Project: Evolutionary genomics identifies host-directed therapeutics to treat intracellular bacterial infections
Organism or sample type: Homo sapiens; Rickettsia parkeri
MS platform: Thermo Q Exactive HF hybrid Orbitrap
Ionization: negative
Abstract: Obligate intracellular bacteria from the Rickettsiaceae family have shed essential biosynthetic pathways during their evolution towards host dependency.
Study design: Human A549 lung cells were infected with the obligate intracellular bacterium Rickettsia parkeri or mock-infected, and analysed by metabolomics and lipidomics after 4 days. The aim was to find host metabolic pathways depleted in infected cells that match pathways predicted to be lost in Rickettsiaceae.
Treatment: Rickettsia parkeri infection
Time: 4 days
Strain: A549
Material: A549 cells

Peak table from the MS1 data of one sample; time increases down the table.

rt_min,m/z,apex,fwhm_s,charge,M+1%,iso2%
8.90,1527.9494,2.8e5,5,-,-,-
8.90,1381.9158,2.6e5,6,1,81,-
8.90,737.6429,1.0e6,6,1,53,-
8.90,711.4800,6.7e5,7,2,93,-
8.90,1409.9401,4.7e5,7,-,-,-
8.90,880.6819,1.8e5,6,1,64,-
8.91,1436.9704,3.1e5,9,-,-,-
8.91,706.6749,2.8e5,4,-,-,-
8.92,842.6654,8.9e5,6,1,57,20
8.93,301.7899,4.2e5,4,-,-,-
8.93,633.3438,2.0e5,11,-,-,-
8.93,680.6571,1.3e6,5,1,47,15
8.93,1407.9314,1.1e6,7,1,85,-
8.93,683.6317,8.2e5,5,1,45,12
8.93,663.6438,4.6e5,7,1,47,-
8.93,692.4720,3.7e5,5,2,64,-
8.93,724.4879,2.0e5,7,-,-,-
8.93,782.5706,1.9e5,11,-,-,-
8.93,369.2408,1.9e5,16,-,-,-
8.93,758.6702,1.8e5,7,1,30,-
8.95,666.6418,1.0e6,5,1,45,10
8.96,982.7908,2.9e5,5,1,74,-
8.96,1032.8020,2.1e5,6,1,101,-
8.96,1471.9620,7.0e5,7,1,91,-
8.96,747.6844,2.4e5,5,1,39,-
8.97,508.3498,5.7e5,13,-,-,-
8.97,675.3906,3.2e5,13,-,-,-
8.97,598.5170,1.9e5,15,1,59,-
8.98,738.6635,5.7e5,4,1,69,26
8.98,662.6463,4.7e5,5,-,-,-
8.98,626.5483,2.0e5,14,-,-,-
8.98,918.7187,1.3e6,5,1,57,18
8.98,752.6794,1.2e6,5,1,46,20
8.98,705.6523,1.0e6,5,-,-,-
8.98,822.6178,9.2e5,10,1,72,24
8.98,728.6316,8.8e5,5,1,47,38
8.98,692.6569,8.4e5,7,-,-,-
8.98,984.7643,7.8e5,6,1,58,19
8.98,780.5673,6.4e5,13,1,62,-
8.98,970.7493,4.9e5,7,1,63,-
8.98,746.6793,4.6e5,5,-,-,-
8.98,776.6401,3.1e5,4,1,52,-
8.98,751.6591,2.4e5,7,-,-,-
8.98,1014.7372,2.0e5,5,1,71,-
8.98,915.7214,1.9e5,5,-,-,-
8.98,802.6609,1.9e5,7,1,45,-
8.99,932.7344,1.7e6,6,1,65,19
8.99,1433.9472,6.6e5,5,1,99,66
8.99,509.3523,2.1e5,12,-,-,-
9.00,394.2628,6.9e5,16,1,29,-
9.00,935.7049,2.3e5,4,1,82,-
9.00,1000.7206,2.2e5,5,1,63,-
9.00,676.3929,2.0e5,13,1,32,-
9.01,1040.7524,2.0e5,6,1,76,-
9.02,945.7373,1.0e6,7,-,-,-
9.02,707.6769,2.6e5,8,-,-,-
9.02,1026.7372,2.5e5,5,1,45,-
9.02,1369.9158,2.4e5,6,1,75,-
9.02,1499.9936,2.0e5,7,1,76,-
9.03,941.7345,2.2e5,4,-,-,-
9.03,961.7210,1.9e5,5,-,-,-
9.04,1347.9330,1.8e6,6,1,80,34
9.04,1395.9300,1.7e6,6,1,95,-
9.04,944.7338,1.6e6,6,-,-,-
9.04,946.7407,3.5e5,7,1,33,-
9.04,223.0278,2.0e5,4,-,-,-
9.05,1439.9929,4.4e5,8,-,-,-
9.05,880.6808,3.2e5,4,1,60,-
9.05,508.3756,1.9e5,11,-,-,-
9.06,301.7949,5.6e5,2,-,-,-
9.06,860.5121,2.0e5,5,-,-,-
9.06,343.4881,1.9e5,7,2,51,-
9.07,846.4971,3.0e5,3,1,54,-
9.07,1437.9881,1.1e6,7,1,84,-
9.08,686.4714,9.0e5,6,2,94,-
9.08,1504.9503,3.8e5,9,1,49,-
9.08,493.3585,3.1e5,13,1,39,-
9.08,763.5779,2.9e5,10,-,-,-
9.09,301.7861,2.4e5,5,-,-,-
9.10,1399.7615,6.8e5,7,1,82,-
9.10,350.0052,6.4e5,8,2,40,-
9.10,401.2907,4.0e5,345,-,-,-
9.10,316.1039,2.6e5,35,-,-,-
9.10,882.6961,2.1e5,6,-,-,-
9.10,724.9889,2.0e5,6,-,-,-
9.10,672.4161,2.0e5,9,-,-,-
9.10,759.6182,1.9e5,9,-,-,-
9.10,1485.9441,1.9e5,12,-,-,-
9.11,349.9915,9.4e5,7,2,38,-
9.11,350.2422,7.9e5,7,-,-,-
9.11,1400.1669,7.5e5,7,1,71,-
9.11,777.5930,6.1e5,12,-,-,-
9.11,350.2561,5.4e5,7,2,26,-
9.11,1503.9437,4.7e5,9,-,-,-
9.11,619.4619,3.1e5,13,1,55,-
9.11,835.6172,2.9e5,8,-,-,-
9.11,720.6157,2.8e5,5,1,42,-
9.11,359.1532,2.2e5,16,-,-,-
9.11,301.7897,1.0e6,4,-,-,-
9.11,737.6316,6.4e5,6,1,48,-
9.11,307.2642,4.4e5,414,-,-,-
9.12,723.6148,4.5e5,6,1,48,-
9.12,701.4850,2.2e5,6,-,-,-
9.12,1399.0442,2.0e5,4,-,-,-
9.13,700.9842,7.3e5,6,-,-,-
9.13,1399.7039,2.2e5,6,-,-,-
9.13,605.4465,2.0e5,8,-,-,-
9.13,892.6817,4.4e5,10,1,53,-
9.13,1484.9418,2.4e5,10,-,-,-
9.14,763.6463,1.8e6,6,1,53,15
9.14,344.1352,6.0e5,17,-,-,-
9.15,749.6308,1.5e6,5,1,55,16
9.15,746.6313,7.0e5,6,1,53,-
9.15,775.6469,5.2e5,5,1,58,-
9.16,449.3123,1.8e6,41,-,-,-
9.16,891.6797,6.4e5,12,-,-,-
9.16,772.6466,2.5e5,7,1,39,-
9.16,789.6624,4.8e5,5,1,65,-
9.16,338.1971,2.6e5,12,-,-,-
9.16,766.6207,2.3e5,7,-,-,-
9.17,301.7943,4.9e5,6,-,-,-
9.17,1426.7756,2.8e5,7,-,-,-
9.18,705.5657,2.2e5,63,-,-,-
9.19,1476.9958,9.6e5,13,-,-,-
9.19,356.4951,4.2e5,8,2,43,-
9.19,356.5092,3.2e5,8,-,-,-
9.19,1427.1905,2.9e5,4,-,-,-
9.19,1463.9305,2.7e5,5,1,63,43
9.19,720.6887,1.5e6,5,1,48,-
9.19,706.6721,1.1e6,6,1,54,15
9.19,356.7458,3.7e5,8,2,21,-
9.19,356.7599,2.6e5,8,-,-,-
9.20,634.6506,2.8e5,5,-,-,-
9.21,1529.9610,4.1e5,6,1,89,46
9.21,703.6723,3.7e5,6,1,58,-
9.21,1510.9553,2.4e5,5,1,98,-
9.22,942.7539,4.0e5,9,-,-,-
9.23,1361.9483,2.7e5,9,1,68,-
9.24,670.6279,4.9e5,5,1,52,37
9.24,928.7389,3.2e5,7,-,-,-
9.24,833.4569,2.6e5,5,1,43,-
9.24,726.4989,2.4e5,8,-,-,-
9.24,683.6658,2.3e5,5,-,-,-
9.25,719.6672,9.6e5,5,-,-,-
9.25,301.7873,6.2e5,3,-,-,-
9.25,943.7577,2.0e5,9,-,-,-
9.25,850.4714,1.3e6,5,1,48,-
9.25,836.4555,1.2e6,5,1,41,10
9.25,676.6611,4.3e5,5,-,-,-
9.25,826.4272,2.4e5,5,1,41,37
9.25,665.5365,2.3e5,43,-,-,-
9.25,950.4324,1.9e5,5,1,69,-
9.27,712.6384,1.1e6,6,1,49,-
9.27,725.4948,6.5e5,7,2,89,-
9.27,1409.9447,3.6e5,6,1,79,-
9.29,714.6368,4.5e5,5,-,-,-
9.29,1555.9783,2.2e5,8,1,101,-
9.29,707.4908,2.1e5,7,-,-,-
9.30,706.4871,4.5e5,7,2,85,-
9.31,301.7914,5.5e5,3,-,-,-
9.31,1503.0115,3.2e5,9,-,-,-
9.31,944.7693,3.0e5,6,-,-,-
9.31,1517.9627,2.7e5,8,1,84,-
9.31,930.7535,2.2e5,7,-,-,-
9.32,301.7886,5.1e5,2,-,-,-
9.33,1465.0011,2.4e5,10,-,-,-
9.33,369.2406,2.2e5,11,-,-,-
9.33,598.5167,2.1e5,7,-,-,-
9.33,395.2652,2.0e5,7,-,-,-
9.33,509.3516,1.9e5,8,-,-,-
9.34,863.6928,3.3e5,5,1,73,-
9.34,918.7542,2.5e5,6,-,-,-
9.34,507.5142,1.3e6,5,1,39,10
9.34,1499.9910,5.2e5,7,1,94,88
9.34,782.5694,2.1e5,7,1,31,-
9.35,822.6140,9.5e5,6,-,-,-
9.35,367.2437,5.5e5,10,-,-,-
9.35,894.6534,1.9e5,7,-,-,-
9.35,586.3270,1.9e5,7,1,44,-
9.36,840.6859,7.0e5,6,1,54,20
9.36,719.4953,2.0e5,5,2,89,-
9.36,561.3029,1.9e5,6,1,39,-
9.37,780.5668,7.8e5,7,1,56,-
9.37,394.2625,7.4e5,8,-,-,-
9.37,1461.9763,7.2e5,6,1,91,-
9.37,823.6165,5.8e5,7,1,52,-
9.37,508.3493,5.0e5,9,-,-,-
9.37,633.3430,2.1e5,7,1,45,-
9.37,1359.9694,2.0e5,7,1,103,-
9.38,675.3900,3.3e5,7,-,-,-
9.38,626.5483,1.9e5,8,-,-,-
9.40,1397.9462,6.2e5,5,1,85,-
9.40,1505.0307,3.2e5,8,1,47,-
9.40,1505.9499,2.1e5,5,1,129,54
9.40,1349.9479,2.1e5,6,-,-,-
9.40,1486.9576,1.9e5,7,1,97,-
9.41,439.3067,3.2e5,188,-,-,-
9.42,700.9892,6.5e5,8,-,-,-
9.42,1504.0269,4.3e5,7,-,-,-
9.43,1466.0194,6.2e5,7,1,82,46
9.43,350.7467,2.1e5,7,-,-,-
9.43,350.4958,2.0e5,9,2,53,-
9.45,700.4869,1.0e6,6,1,30,-
9.45,358.1512,9.9e5,44,-,-,-
9.45,878.6667,2.8e5,12,-,-,-
9.45,672.4162,1.9e5,8,-,-,-
9.46,715.0001,6.0e5,6,-,-,-
9.46,357.5147,2.2e5,8,-,-,-
9.48,1427.7877,5.5e5,7,-,-,-
9.48,1428.2054,5.8e5,7,1,83,36
9.48,1513.9758,2.6e5,12,1,91,-
9.49,301.7923,9.8e5,6,-,-,-
9.49,356.9992,7.9e5,7,2,40,-
9.49,694.6725,7.4e5,5,1,58,-
9.49,357.2501,6.9e5,8,-,-,-
9.49,298.1297,6.8e5,22,1,19,-
9.49,357.0136,5.5e5,7,-,-,-
9.49,1531.9787,4.0e5,12,1,100,52
9.49,835.6177,2.2e5,9,1,61,-
9.50,450.3149,5.5e5,16,-,-,-
9.50,1428.7908,5.1e5,7,-,-,-
9.50,357.2642,4.7e5,8,2,24,-
9.50,778.5960,3.6e5,12,-,-,-
9.50,691.6726,2.9e5,5,1,35,-
9.50,1412.9911,2.3e5,7,-,-,-
9.50,919.7116,2.3e5,10,-,-,-
9.50,473.2823,2.0e5,11,-,-,-
9.50,383.1745,1.9e5,31,-,-,-
9.51,708.6882,1.1e6,5,1,49,16
9.51,1512.9736,2.9e5,9,-,-,-
9.51,1465.9436,2.7e5,6,1,107,77
9.51,256.0829,2.7e5,14,-,-,-
9.51,805.6243,4.2e5,11,-,-,-
9.53,960.7642,2.6e5,6,1,91,-
9.54,728.0084,2.3e5,4,-,-,-
9.54,493.3599,2.4e5,6,-,-,-
9.55,726.5037,9.9e5,7,2,83,-
9.55,946.7501,2.3e5,7,1,54,-
9.56,986.7807,3.0e5,7,1,64,-
9.56,363.7540,2.1e5,7,-,-,-
9.57,301.7885,6.5e5,4,-,-,-
9.57,1027.8447,2.8e5,6,1,76,-
9.57,363.5033,2.0e5,8,-,-,-
9.57,1538.9879,2.4e5,5,-,-,-
9.57,972.7646,2.1e5,6,1,86,-
9.57,1491.9637,2.0e5,4,-,-,-
9.57,1013.8292,1.8e5,4,1,79,-
9.58,1534.9621,1.9e5,4,1,82,-
9.59,1389.9789,3.9e5,7,1,72,-
9.59,1557.9956,3.5e5,7,1,78,-
9.59,1539.9917,2.0e5,6,1,61,-
9.62,301.7942,4.4e5,6,-,-,-
9.62,1437.9772,3.1e5,8,1,87,-
9.62,739.5111,2.0e5,6,1,66,-
9.63,1415.9966,1.7e6,8,1,85,40
9.63,1502.0088,8.5e5,7,1,88,52
9.63,626.5484,1.8e5,11,1,39,-
9.64,765.6625,5.4e5,11,-,-,-
9.65,1466.0028,6.0e5,7,-,-,-
9.65,768.6370,3.2e5,7,1,60,-
9.65,720.5039,2.5e5,6,2,77,-
9.65,1484.0416,2.0e5,8,-,-,-
9.66,777.6625,8.8e5,6,1,59,17
9.66,561.3039,1.9e5,11,-,-,-
9.66,794.6529,4.3e5,5,1,55,20
9.67,1463.9937,1.4e6,7,1,83,-
9.67,791.6784,9.6e5,6,1,55,18
9.67,774.6629,4.6e5,5,1,53,17
9.67,894.6522,2.3e5,8,-,-,-
9.67,1467.0098,2.2e5,8,-,-,-
9.67,633.3436,2.1e5,13,-,-,-
9.68,822.6147,1.1e6,10,1,63,30
9.68,780.5674,4.8e5,11,1,60,31
9.68,767.6339,2.4e5,5,-,-,-
9.68,586.3276,2.5e5,12,-,-,-
9.68,1506.0415,2.3e5,9,1,96,41
9.68,1545.9958,2.1e5,8,1,107,-
9.69,675.3907,3.5e5,13,-,-,-
9.69,884.7134,2.2e5,6,1,53,-
9.69,559.3478,1.9e5,10,1,44,-
9.70,508.3497,5.5e5,12,1,38,-
9.70,472.2400,2.7e5,7,1,27,-
9.72,1468.0299,7.3e5,7,1,93,-
9.72,1388.0010,3.1e5,8,1,88,45
9.72,766.6655,3.1e5,12,-,-,-
9.72,752.6499,2.4e5,11,-,-,-
9.74,748.6472,2.7e5,11,-,-,-
9.74,1490.0023,2.2e5,7,1,85,-
9.74,751.6467,4.9e5,11,-,-,-
9.74,1510.9566,1.9e5,5,1,91,-
9.76,862.6854,9.3e5,5,1,68,23
9.76,1408.0097,4.1e5,6,1,22,-
9.76,701.4944,3.1e5,7,1,48,-
9.76,1507.9740,3.1e5,4,1,75,57
9.76,1488.9733,1.9e5,5,-,-,-
9.77,1533.9917,2.5e5,7,1,88,-
9.77,705.6888,2.3e5,5,1,52,-
9.77,722.7044,8.2e5,5,1,50,-
9.78,708.6885,5.4e5,5,1,58,16
9.78,701.9971,3.3e5,5,2,46,-
9.78,1377.9799,2.3e5,5,1,70,-
9.78,1514.9879,2.1e5,5,1,70,46
9.79,301.7948,5.8e5,3,-,-,-
9.80,881.4779,1.1e6,5,1,37,15
9.80,878.5038,8.1e5,4,1,47,17
9.80,861.4883,2.5e5,4,1,50,-
9.80,714.5032,3.8e5,7,2,116,-
9.81,864.4881,6.1e5,5,1,50,-
9.82,1541.0032,3.6e5,10,-,-,-
9.82,1494.9757,2.6e5,8,-,-,-
9.83,727.5114,1.0e6,7,2,107,-
9.83,364.0071,3.1e5,7,2,46,-
9.83,364.2579,2.6e5,7,-,-,-
9.83,364.0217,2.2e5,7,2,37,-
9.83,1457.2460,1.9e5,7,-,-,-
9.83,1455.8129,1.9e5,7,1,100,-
9.83,364.2726,1.9e5,7,-,-,-
9.84,1560.0099,5.2e5,8,-,-,-
9.85,1493.9727,3.3e5,9,-,-,-
9.85,1542.0073,3.0e5,9,-,-,-
9.86,1562.9890,3.4e5,9,1,74,36
9.86,833.5017,2.8e5,5,-,-,-
9.87,1482.0404,1.3e6,8,-,-,-
9.87,1561.0147,4.6e5,10,1,56,-
9.88,1536.9720,2.1e5,11,-,-,-
9.88,832.4983,7.4e5,5,-,-,-
9.89,1483.0459,1.1e6,8,1,51,20
9.90,301.7922,4.4e5,2,-,-,-
9.90,1504.0240,3.3e5,7,1,91,-
9.91,795.5965,2.1e5,24,-,-,-
9.91,1446.0347,2.2e5,9,-,-,-
9.93,1418.0121,2.7e5,9,1,88,43
9.93,301.7934,3.4e5,1,-,-,-
9.94,1444.0282,5.3e5,8,1,91,-
9.95,535.5463,5.6e5,6,1,44,-
9.99,1470.0435,5.7e5,7,1,99,51
10.00,1492.0247,1.9e5,7,1,98,49
10.06,806.6274,2.5e5,43,-,-,-
10.10,821.6436,2.7e5,55,-,-,-
10.12,759.6183,1.8e5,23,1,77,26
10.12,1458.0424,9.1e5,8,1,76,34
10.12,1432.0281,8.5e5,7,1,93,42
10.12,1454.0097,3.0e5,7,1,80,-
10.14,1480.0247,2.7e5,8,1,73,-
10.15,964.7267,2.4e5,8,-,-,-
10.15,805.6926,1.9e5,5,1,44,-
10.17,1484.0590,4.9e5,7,1,91,-
10.20,767.6787,2.5e5,6,-,-,-
10.20,776.6791,2.4e5,6,-,-,-
10.21,779.6788,4.6e5,6,1,57,18
10.22,793.6945,5.2e5,6,1,60,19
10.25,862.7889,1.9e5,5,1,61,-
10.27,909.5093,2.2e5,5,-,-,-
10.28,892.5203,4.6e5,4,1,41,-
10.28,350.1257,1.8e5,27,-,-,-
10.30,906.5357,5.0e5,5,1,53,19
10.32,968.6707,1.8e5,35,-,-,-
10.36,405.2237,1.8e5,28,-,-,-
10.37,860.5299,2.5e5,5,1,40,-
10.41,862.7883,2.2e5,5,1,70,-
10.41,890.7108,2.1e5,9,-,-,-
10.42,223.9843,3.0e5,12,-,-,-
10.44,1110.9257,2.0e5,7,1,37,-
10.45,1095.9065,2.2e5,7,1,65,36
10.46,1135.9378,2.0e5,6,1,72,-
10.48,1109.9217,2.7e5,7,-,-,-
10.49,940.7264,2.6e5,7,1,67,-
10.50,563.5777,3.2e5,5,1,43,-
10.52,939.7238,3.4e5,7,-,-,-
10.52,966.7424,5.9e5,7,1,67,-
10.52,965.7386,3.2e5,6,-,-,-
10.53,850.6361,2.6e5,38,-,-,-
10.54,992.7579,5.1e5,7,1,65,-
10.59,410.1618,2.5e5,37,1,27,-
10.59,472.2403,3.7e5,51,-,-,-
10.62,916.7253,2.0e5,22,-,-,-
10.65,396.1461,2.8e5,43,-,-,-
10.65,849.6335,3.6e5,55,-,-,-
10.67,243.9529,2.3e5,20,-,-,-
10.67,835.6180,1.8e5,21,-,-,-
10.69,968.7575,4.1e5,13,-,-,-
10.69,943.7429,2.5e5,9,-,-,-
10.70,445.2217,2.2e5,5,-,-,-
10.71,942.7417,3.5e5,9,-,-,-
10.71,915.7235,1.9e5,4,-,-,-
10.72,969.7590,2.5e5,10,-,-,-
10.73,941.7384,2.6e5,7,-,-,-
10.74,934.5665,2.4e5,4,1,56,-
10.74,508.9856,2.0e5,12,-,-,-
10.75,262.9761,2.3e5,12,-,-,-
10.75,407.2835,2.1e5,9,-,-,-
10.77,892.7281,3.2e5,9,-,-,-
10.77,995.7753,2.7e5,18,-,-,-
10.77,268.1167,2.2e5,13,-,-,-
10.78,378.1535,1.6e6,17,-,-,-
10.78,291.0075,9.4e5,13,1,7,-
10.78,445.2605,4.5e5,18,1,27,-
10.78,305.0232,4.3e5,13,-,-,-
10.78,421.2994,2.3e5,8,-,-,-
10.78,967.7540,2.2e5,15,-,-,-
